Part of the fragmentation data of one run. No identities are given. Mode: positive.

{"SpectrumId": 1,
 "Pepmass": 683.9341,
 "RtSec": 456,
 "ions": [[284.2675,16],[283.2637,100],[243.1244,5],[239.2359,6],[184.0737,8],[177.1122,5],[133.0857,11],[89.0605,8]]}

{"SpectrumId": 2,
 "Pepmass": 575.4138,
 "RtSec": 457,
 "ions": [[575.4146,100],[573.3857,2],[573.3387,2],[283.2616,12],[133.0859,2]]}

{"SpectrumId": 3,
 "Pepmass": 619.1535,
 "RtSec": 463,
 "ions": [[619.1533,100],[558.0170,29],[541.0124,7],[540.0069,79],[477.9881,30],[475.9944,19],[457.9835,4],[455.9884,13],[415.9722,12],[413.9771,9],[395.9674,4],[393.9725,14],[373.9669,3],[353.9553,5],[351.9612,8],[331.9537,6],[301.0587,4],[299.0599,4],[290.9282,4],[289.9424,5]]}

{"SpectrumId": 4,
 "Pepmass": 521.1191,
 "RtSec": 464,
 "ions": [[419.0011,7],[401.9894,4],[400.9888,6],[301.0614,14],[300.0629,22],[299.0633,72],[282.0513,4],[281.0540,14],[227.0417,11],[226.0446,21],[225.0437,100],[224.0636,16],[223.0648,71],[207.0315,5],[149.0443,4]]}

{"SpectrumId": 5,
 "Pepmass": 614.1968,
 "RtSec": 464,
 "ions": [[453.1094,4],[415.0380,4],[356.0721,10],[355.0726,15],[301.0605,19],[300.0639,23],[299.0616,100],[297.0815,6],[285.0128,4],[281.0497,11],[267.0737,5],[265.0750,22],[227.0362,6],[226.0434,17],[225.0439,77],[224.0644,23],[223.0647,92],[207.0307,6],[144.0658,7],[133.0676,7]]}

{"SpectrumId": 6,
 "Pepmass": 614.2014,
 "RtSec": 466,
 "ions": [[356.0735,9],[355.0690,15],[350.2730,8],[301.0609,13],[300.0664,22],[299.0621,100],[297.0852,8],[281.0524,11],[266.0767,9],[265.0782,18],[227.0250,10],[226.0438,14],[225.0431,50],[224.0645,18],[223.0633,81],[144.0669,13],[133.0707,5],[126.0528,5],[96.0470,7]]}

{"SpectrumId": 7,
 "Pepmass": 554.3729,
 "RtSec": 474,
 "ions": [[554.3731,100],[501.1313,9],[311.2992,5],[303.1454,7]]}

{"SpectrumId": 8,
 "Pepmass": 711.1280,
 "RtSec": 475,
 "ions": [[711.1260,100],[708.4207,4],[311.2980,5],[133.0861,5]]}

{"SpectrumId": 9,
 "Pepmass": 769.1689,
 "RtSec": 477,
 "ions": [[769.1718,100],[767.5394,10],[767.4734,34],[766.9694,55],[766.5389,56],[766.4732,74],[765.5356,71],[765.4576,6],[603.1153,4],[312.3041,4],[311.2948,27],[133.0810,4],[89.0607,9]]}

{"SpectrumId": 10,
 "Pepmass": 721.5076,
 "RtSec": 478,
 "ions": [[721.5085,100],[719.9424,3],[719.4304,9],[481.2679,2],[312.3007,5],[311.2953,25],[283.1685,3],[133.0883,5]]}

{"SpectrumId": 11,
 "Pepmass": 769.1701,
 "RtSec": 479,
 "ions": [[769.1719,100],[767.5419,15],[767.4724,31],[766.9717,58],[766.5374,40],[766.4709,67],[765.5340,53],[744.9631,3],[604.1226,4],[603.1241,4],[529.0939,4],[375.2057,3],[313.3055,3],[312.2963,5],[311.2953,24],[177.1147,4],[167.0581,3],[133.0873,6]]}

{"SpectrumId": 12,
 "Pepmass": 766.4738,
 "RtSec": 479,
 "ions": [[766.4700,100],[764.4163,5],[763.9639,5],[763.4543,14],[603.1228,9],[489.0544,9],[483.2623,5],[475.0064,7],[455.0863,5],[437.2367,5],[418.9990,9],[416.0367,6],[415.0306,8],[400.9727,6],[359.0288,13],[357.0519,6],[312.2961,22],[311.2944,63],[193.1213,5],[149.0476,6],[133.0854,13],[89.0618,9]]}

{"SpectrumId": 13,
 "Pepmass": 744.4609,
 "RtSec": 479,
 "ions": [[744.4536,100],[742.4614,9],[741.9481,5],[741.4470,10],[312.2972,15],[311.2932,45],[177.1132,5],[134.0901,6],[133.0862,15],[89.0609,5]]}

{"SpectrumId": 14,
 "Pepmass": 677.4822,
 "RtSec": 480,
 "ions": [[677.4821,100],[675.4257,2],[312.2961,2],[311.2938,10],[177.1112,2],[133.0862,3],[89.0612,2]]}

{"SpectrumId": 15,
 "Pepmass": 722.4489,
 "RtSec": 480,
 "ions": [[722.4402,100],[720.4351,4],[719.9393,6],[719.4159,9],[312.2964,16],[311.2966,51],[175.0947,4],[133.0835,12],[131.0711,4],[89.0618,5]]}

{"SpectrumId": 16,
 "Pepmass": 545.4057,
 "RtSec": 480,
 "ions": [[545.4030,100],[543.1527,10],[311.2981,6],[261.1102,3]]}

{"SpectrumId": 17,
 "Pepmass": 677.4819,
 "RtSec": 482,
 "ions": [[677.4827,100],[675.4197,6],[481.2773,3],[437.2327,4],[312.2993,13],[311.2938,28],[133.0885,4],[89.0610,3]]}

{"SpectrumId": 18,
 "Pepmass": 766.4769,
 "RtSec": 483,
 "ions": [[766.4729,100],[764.4724,3],[763.9671,8],[763.4653,13],[525.2902,3],[483.2307,2],[481.2638,5],[415.0411,3],[375.1989,2],[349.1736,3],[312.2975,16],[311.2968,60],[287.1431,3],[193.1241,5],[177.1110,5],[133.0857,12],[89.0615,8]]}

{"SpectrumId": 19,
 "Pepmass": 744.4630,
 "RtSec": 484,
 "ions": [[744.4579,100],[742.9458,2],[742.4470,4],[741.9490,6],[741.4510,10],[481.2570,3],[475.0076,3],[313.2969,3],[312.3021,11],[311.2949,57],[221.1407,4],[177.1122,4],[133.0858,13],[131.0703,3],[89.0606,6]]}

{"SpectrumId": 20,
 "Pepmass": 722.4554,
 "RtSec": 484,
 "ions": [[720.4374,6],[719.9424,10],[719.4442,13],[719.4136,10],[437.2358,9],[393.2092,8],[312.2983,18],[311.2966,100],[267.2672,6],[261.1289,5],[195.1244,4],[177.1142,8],[133.0842,12],[95.0526,4],[89.0605,6]]}

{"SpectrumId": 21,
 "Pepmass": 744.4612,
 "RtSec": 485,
 "ions": [[744.4585,100],[742.9451,2],[742.4260,3],[741.9456,10],[741.4481,6],[481.2617,6],[437.2371,3],[393.2032,2],[349.1820,2],[312.2969,18],[311.2944,56],[177.1103,8],[133.0854,9],[131.0707,2],[89.0598,7]]}

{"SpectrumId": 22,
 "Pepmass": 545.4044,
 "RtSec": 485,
 "ions": [[545.4049,100],[543.1497,3],[528.4886,1],[283.2640,3]]}

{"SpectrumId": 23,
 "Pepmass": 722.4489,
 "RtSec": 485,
 "ions": [[722.4437,100],[720.4355,4],[719.9398,6],[719.4355,7],[481.2599,4],[437.2309,4],[331.1777,3],[312.2986,12],[311.2957,60],[177.1126,4],[155.0728,3],[133.0860,8],[89.0594,4]]}

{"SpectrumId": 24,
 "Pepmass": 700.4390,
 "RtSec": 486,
 "ions": [[700.4315,100],[698.4254,7],[697.9279,6],[697.4244,9],[481.2710,4],[437.2397,4],[312.2967,13],[311.2964,57],[305.1516,3],[243.1269,4],[177.1135,6],[133.0862,7],[89.0596,4]]}

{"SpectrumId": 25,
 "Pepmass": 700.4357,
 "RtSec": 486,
 "ions": [[700.4276,100],[698.9070,3],[698.4707,2],[698.4157,6],[697.9254,4],[697.4175,11],[644.0219,3],[481.2536,3],[312.2999,19],[311.2958,62],[243.1254,3],[144.0772,3],[133.0888,11],[113.0611,4],[89.0606,9]]}

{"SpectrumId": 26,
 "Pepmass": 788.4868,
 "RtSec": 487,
 "ions": [[788.4824,100],[786.4812,3],[785.9811,8],[785.4693,8],[785.1779,3],[766.4594,3],[525.2875,3],[482.2710,2],[481.2643,3],[375.2055,3],[312.2997,15],[311.2955,56],[267.2643,2],[177.1101,4],[133.0868,12]]}

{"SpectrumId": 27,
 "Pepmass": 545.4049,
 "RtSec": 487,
 "ions": [[545.4047,100],[543.1566,24],[311.3018,4],[283.2682,6]]}

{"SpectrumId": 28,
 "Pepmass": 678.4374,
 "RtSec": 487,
 "ions": [[676.4308,5],[675.9243,6],[675.4659,7],[675.4033,10],[393.2152,6],[313.3042,5],[312.2990,30],[311.2956,100],[133.0857,19],[89.0604,6]]}

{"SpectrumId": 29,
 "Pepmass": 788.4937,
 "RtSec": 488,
 "ions": [[788.4837,100],[786.4929,4],[786.1434,3],[785.9780,4],[785.4727,7],[785.1851,4],[785.1453,4],[700.9295,4],[700.4355,4],[312.2994,18],[311.2955,69],[177.1137,5],[133.0865,9]]}

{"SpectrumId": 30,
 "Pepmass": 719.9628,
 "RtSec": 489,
 "ions": [[717.4803,8],[717.4387,6],[481.2767,5],[437.2377,7],[331.1777,5],[312.2996,19],[311.2953,100],[177.1116,5],[133.0868,20]]}

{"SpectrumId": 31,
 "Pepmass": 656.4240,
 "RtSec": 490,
 "ions": [[654.5863,19],[653.8901,9],[653.5808,18],[653.3900,11],[527.2958,15],[471.2439,11],[433.1871,16],[415.1793,11],[397.3447,12],[380.3142,13],[379.3340,26],[379.2487,9],[324.1850,9],[323.1862,77],[312.2975,23],[311.2955,100],[267.1258,42],[259.1703,20],[219.1774,11],[199.0950,13],[133.0859,17],[115.0885,38]]}

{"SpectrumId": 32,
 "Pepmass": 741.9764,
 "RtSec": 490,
 "ions": [[656.4038,4],[419.2314,5],[312.2981,14],[311.2956,100],[287.1490,5],[177.1136,6],[133.0847,13]]}

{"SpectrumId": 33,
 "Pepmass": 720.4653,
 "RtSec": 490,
 "ions": [[717.4749,17],[312.2996,18],[311.2956,100],[217.1069,6],[177.1143,4],[155.0722,4],[133.0876,20],[89.0617,9]]}

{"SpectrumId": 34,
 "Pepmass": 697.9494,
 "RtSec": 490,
 "ions": [[481.2680,6],[312.2958,15],[311.2956,100],[287.1481,5],[177.1116,10],[133.0870,14]]}

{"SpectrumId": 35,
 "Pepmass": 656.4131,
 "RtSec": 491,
 "ions": [[656.4069,100],[654.5869,7],[653.5876,18],[653.3962,12],[528.3054,6],[471.2365,9],[433.1852,10],[415.1742,7],[398.3558,9],[397.3449,14],[380.3328,8],[379.3384,17],[324.1903,9],[323.1880,32],[312.2992,15],[311.2939,78],[287.1478,7],[267.1220,19],[259.1731,7],[163.1142,9],[133.0884,15],[115.0866,22]]}

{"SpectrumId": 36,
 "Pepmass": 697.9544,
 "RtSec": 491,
 "ions": [[312.2985,20],[311.2953,100],[177.1122,9],[155.0694,5],[133.0846,18],[117.0921,6]]}

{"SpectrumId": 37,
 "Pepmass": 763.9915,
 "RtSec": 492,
 "ions": [[761.5025,14],[760.4861,23],[700.9302,6],[700.4442,5],[678.4183,5],[312.2990,17],[311.2957,100],[133.0858,8]]}

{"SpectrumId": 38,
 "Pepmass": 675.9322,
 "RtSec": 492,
 "ions": [[673.4464,13],[312.2986,18],[311.2951,100],[299.0622,7],[239.1440,7],[133.0844,16],[89.0577,9]]}

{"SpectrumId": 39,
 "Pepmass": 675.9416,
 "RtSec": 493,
 "ions": [[673.4548,11],[355.0731,7],[312.2987,14],[311.2956,100],[133.0835,18],[89.0593,10]]}

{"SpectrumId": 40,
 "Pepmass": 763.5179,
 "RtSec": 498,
 "ions": [[763.5228,100],[761.5056,5],[761.0107,4],[760.4933,7],[311.2961,10],[133.0877,4]]}

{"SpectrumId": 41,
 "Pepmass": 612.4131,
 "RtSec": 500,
 "ions": [[612.4124,100],[609.3464,7],[311.2948,7],[283.2661,5],[175.1343,5]]}

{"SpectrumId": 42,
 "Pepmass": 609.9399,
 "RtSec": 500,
 "ions": [[283.2632,100],[117.0923,70]]}

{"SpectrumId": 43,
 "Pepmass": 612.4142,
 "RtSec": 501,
 "ions": [[612.4149,100],[609.3434,5],[475.0080,4],[418.9893,3],[284.2687,3],[283.2640,7],[117.0922,3]]}

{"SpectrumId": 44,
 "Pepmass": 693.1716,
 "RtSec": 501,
 "ions": [[693.1716,90],[691.5009,100],[357.0688,5]]}

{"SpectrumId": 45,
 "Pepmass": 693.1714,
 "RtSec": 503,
 "ions": [[693.1744,100],[691.4984,66],[357.0691,7],[355.0723,5],[301.0583,6],[300.0619,6],[299.0627,8],[225.0622,4]]}

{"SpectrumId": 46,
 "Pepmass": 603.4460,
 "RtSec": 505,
 "ions": [[603.4454,100],[601.1949,9]]}

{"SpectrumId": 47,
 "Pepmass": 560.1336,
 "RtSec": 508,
 "ions": [[560.1332,100],[557.1811,3],[360.0684,3],[358.0677,14],[357.0713,8],[356.0724,5],[302.0612,7],[301.0591,12],[300.0644,6],[299.0632,4],[287.0164,8],[286.0124,3],[285.0161,3],[227.0417,7],[226.0690,3],[226.0379,5],[225.0601,14],[224.0604,7],[223.0632,10]]}

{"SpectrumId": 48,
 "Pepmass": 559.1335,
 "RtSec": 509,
 "ions": [[559.1331,100],[557.3989,5],[374.1024,3],[372.1071,3],[361.0263,3],[360.0247,3],[359.0703,2],[358.0723,9],[357.0678,17],[356.0664,4],[355.0714,9],[301.0611,15],[300.0591,6],[299.0607,10],[287.0080,6],[286.0118,4],[285.0096,4],[283.0495,4],[227.0418,6],[225.0546,7],[224.0637,7],[223.0648,14]]}

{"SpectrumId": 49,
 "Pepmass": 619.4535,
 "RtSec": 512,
 "ions": [[558.0179,34],[541.0098,9],[540.0078,100],[477.9893,38],[475.9943,21],[457.9857,6],[455.9898,16],[415.9732,13],[413.9790,13],[393.9723,18],[353.9557,5],[351.9623,8],[331.9544,8]]}

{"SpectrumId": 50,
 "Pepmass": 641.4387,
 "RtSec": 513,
 "ions": [[641.4377,100],[638.3904,5],[175.1331,8],[171.0141,4]]}

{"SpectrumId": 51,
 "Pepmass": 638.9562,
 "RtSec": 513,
 "ions": [[175.1316,100]]}

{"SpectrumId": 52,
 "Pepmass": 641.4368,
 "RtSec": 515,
 "ions": [[641.4363,100],[117.0904,3]]}

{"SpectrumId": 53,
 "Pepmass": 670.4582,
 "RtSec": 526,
 "ions": [[670.4600,100],[668.4041,3],[667.5985,3],[667.5641,3],[667.4045,5],[129.1048,5],[117.0919,4]]}

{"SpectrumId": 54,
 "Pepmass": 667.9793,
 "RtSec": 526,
 "ions": [[622.0292,72],[411.3571,100],[393.3498,56],[385.3450,73],[175.1308,59]]}

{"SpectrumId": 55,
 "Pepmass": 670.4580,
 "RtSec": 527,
 "ions": [[670.4590,100],[668.4153,4],[667.5997,3],[667.4142,6],[129.1077,5],[117.0903,3]]}

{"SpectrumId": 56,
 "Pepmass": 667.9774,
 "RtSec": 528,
 "ions": [[622.0401,66],[411.3589,100],[311.2982,53],[227.8478,55],[84.0816,54]]}

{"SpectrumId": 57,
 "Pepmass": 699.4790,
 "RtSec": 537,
 "ions": [[699.4772,100],[384.3296,4],[311.3005,12]]}

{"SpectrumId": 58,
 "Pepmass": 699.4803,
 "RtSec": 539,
 "ions": [[699.4768,100],[384.3287,8],[311.2943,9],[175.1323,4]]}

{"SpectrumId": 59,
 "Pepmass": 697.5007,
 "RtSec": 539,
 "ions": [[384.3189,76],[311.2933,100],[233.1750,74],[175.1339,83]]}

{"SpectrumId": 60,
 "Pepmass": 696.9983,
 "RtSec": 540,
 "ions": [[695.1090,61],[694.1254,84],[311.2969,88],[117.0928,100]]}

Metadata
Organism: Leptospira
Instrument: maXis
Sample: strain: Manilae; medium: medium with vitamin B12; method: C18 LC-MS/MS positive mode, maXis
Dataset: Leptospira-media-test
Tags: Leptospira media
Repository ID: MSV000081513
